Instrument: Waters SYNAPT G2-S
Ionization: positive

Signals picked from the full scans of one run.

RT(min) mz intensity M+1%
15.47 684.201 1.6e3 70
15.47 550.628 5.9e2 -
15.57 687.202 5.0e2 -
15.65 515.537 6.7e2 -
15.69 611.183 7.1e2 -
15.72 710.206 7.8e2 30
15.75 176.875 5.6e2 -
15.77 759.221 7.7e2 -
15.90 686.193 5.4e2 -
15.92 834.237 4.8e2 -
16.13 687.197 4.6e2 -
16.22 124.087 5.4e2 -
16.28 362.368 6.5e2 15
16.40 514.533 1.5e3 -
16.61 101.009 4.8e2 -
16.74 685.205 7.5e2 -
16.76 240.269 1.3e3 -
16.80 751.230 6.3e2 -
16.80 124.087 4.6e2 -
16.80 687.198 4.6e2 -
16.81 208.169 7.6e2 -
16.81 515.536 6.8e2 -
16.83 459.474 5.8e2 -
16.83 611.185 5.1e2 -
16.88 833.243 4.4e2 -
16.98 143.037 5.6e2 -
17.03 242.986 5.2e2 -
17.03 550.626 4.8e2 57
17.06 268.300 4.9e2 -
17.13 171.098 6.5e2 -
17.13 286.041 4.4e2 -
17.20 182.999 5.4e2 -
17.28 112.112 4.6e2 -
17.30 286.045 4.7e2 -
17.37 375.214 5.6e2 -
17.40 280.950 4.7e2 -
17.44 144.032 9.4e2 -
17.47 480.974 4.4e2 -
17.50 145.028 4.8e2 -
17.52 243.020 8.2e2 -
17.52 362.371 4.7e2 -
17.55 126.022 1.9e3 -
17.55 284.046 7.4e2 -
17.55 376.932 4.3e2 -
17.57 198.977 7.1e2 -
17.57 436.942 6.7e2 25
17.58 686.206 4.8e2 -
17.60 227.008 1.7e3 -
17.60 278.952 1.1e3 -
17.62 226.011 1.7e3 -
17.64 266.036 7.3e2 -
17.64 420.966 7.3e2 -
17.64 710.204 5.7e2 -
17.65 101.008 1.4e3 -
17.65 286.046 4.9e2 -
17.67 125.026 2.1e3 -
17.67 832.236 4.8e2 -
17.69 464.997 4.8e2 -
17.74 760.219 4.7e2 -
17.77 367.021 5.3e2 -
17.78 382.998 1.2e3 -
17.78 832.241 5.4e2 -
17.80 480.978 6.4e2 39
17.80 258.998 5.3e2 -
17.80 710.209 4.7e2 -
17.82 375.214 6.9e2 -
17.84 833.237 4.7e2 -
17.85 285.042 1.3e3 -
17.90 198.978 6.0e2 -
17.90 323.991 5.8e2 -
17.92 833.241 5.4e2 -
17.94 515.538 6.5e2 -
18.04 307.013 9.8e2 -
18.05 465.001 4.4e2 -
18.07 301.022 6.8e2 -
18.09 480.982 5.6e2 -
18.09 384.000 4.9e2 -
18.10 404.991 6.0e2 -
18.10 399.977 4.4e2 -
18.14 760.222 5.6e2 -
18.16 242.985 1.7e3 -
18.17 322.990 2.1e3 -
18.17 420.968 8.4e2 -
18.17 832.250 4.6e2 -
18.17 165.051 4.4e2 -
18.19 286.044 6.1e2 -
18.19 487.505 4.6e2 -
18.21 241.989 2.0e3 -
18.21 102.968 5.3e2 -
18.24 496.955 5.5e2 -
18.28 104.992 5.9e2 -
18.32 686.201 6.1e2 46
18.34 257.968 5.4e2 -
18.37 834.236 4.3e2 -
18.51 420.971 7.3e2 -
18.54 833.240 5.4e2 -
18.57 760.227 4.7e2 -
18.59 398.976 1.3e3 -
18.59 262.981 8.4e2 -
18.62 759.222 7.9e2 71
18.64 158.013 9.1e2 -
18.64 104.993 5.1e2 -
18.66 685.203 8.5e2 -
18.71 324.989 4.4e2 -
18.78 338.968 1.7e3 14
18.84 414.954 1.0e3 -
18.84 301.020 7.2e2 -
18.88 180.978 4.6e2 -
18.91 257.968 7.7e2 -
18.94 759.222 7.3e2 -
19.01 171.149 5.0e2 -
19.11 834.243 5.0e2 -
19.13 257.970 6.8e2 -
19.20 759.214 4.6e2 -
19.25 240.270 8.2e2 -
19.33 711.211 4.3e2 -
19.41 262.981 5.2e2 -
19.46 751.231 5.7e2 -
19.52 285.039 4.4e2 -
19.53 214.954 7.2e2 -
19.57 260.958 4.8e2 -
19.68 420.971 5.4e2 -
19.70 159.008 1.2e3 -
19.70 101.008 5.8e2 -
19.75 759.227 5.4e2 -
19.80 514.536 1.4e3 -
19.89 104.992 4.5e2 -
19.92 257.966 5.1e2 -
19.92 685.211 4.4e2 -
19.93 833.240 6.4e2 -
19.95 832.241 6.3e2 -
20.25 102.968 4.3e2 -
20.27 799.250 4.9e2 -
20.39 262.979 4.4e2 -
20.47 710.205 6.9e2 -
20.50 686.199 6.2e2 -
20.59 799.251 4.6e2 -
20.59 241.986 4.6e2 -
20.61 171.150 4.5e2 -
20.69 834.237 4.6e2 30
20.74 686.207 4.9e2 -
20.86 240.268 1.2e3 -
20.91 610.181 5.5e2 -
20.93 550.628 6.6e2 -
21.18 487.507 5.2e2 -
21.28 759.226 4.9e2 -
21.31 760.224 6.5e2 -
21.34 420.967 4.5e2 -
21.36 515.540 6.6e2 25
21.36 170.127 4.6e2 -
21.43 759.220 8.0e2 -
21.43 111.091 5.2e2 -
21.45 101.008 4.8e2 -
21.46 710.203 6.9e2 -
21.58 111.092 4.6e2 -
21.61 685.202 7.6e2 -
21.72 241.988 5.3e2 -
21.75 833.240 5.6e2 67
22.02 758.220 1.0e3 -
22.20 832.234 7.9e2 -
22.29 142.036 5.8e2 -
22.35 710.206 7.6e2 -
22.44 684.205 1.2e3 -
22.52 686.196 4.5e2 -
22.54 832.251 4.3e2 -
22.56 761.219 4.6e2 -
22.57 693.179 4.3e2 -
22.60 751.239 5.4e2 -
22.65 760.217 7.1e2 -
22.79 751.231 7.7e2 -
22.90 459.474 7.8e2 -
22.90 124.087 7.6e2 -
23.01 550.629 5.4e2 -
23.02 752.241 4.5e2 36
23.04 758.220 1.1e3 -
23.11 610.187 4.9e2 -
23.17 685.201 7.3e2 -
23.31 710.205 6.3e2 -
23.34 832.237 6.2e2 -
23.34 686.199 6.1e2 -
23.38 759.219 8.5e2 -
23.43 833.249 4.3e2 -
23.63 832.240 6.5e2 -
23.71 759.225 7.4e2 -
23.83 550.627 4.5e2 -
23.88 686.204 5.3e2 -
23.92 834.234 5.5e2 -
24.03 759.225 6.0e2 -
24.12 686.197 5.2e2 -
24.17 760.219 6.9e2 -
24.21 759.219 8.3e2 -
24.28 834.236 5.1e2 -
24.30 459.474 6.3e2 -
24.64 834.241 4.5e2 -
24.65 354.285 4.5e2 -
24.69 752.233 5.0e2 -
24.75 710.211 5.2e2 -
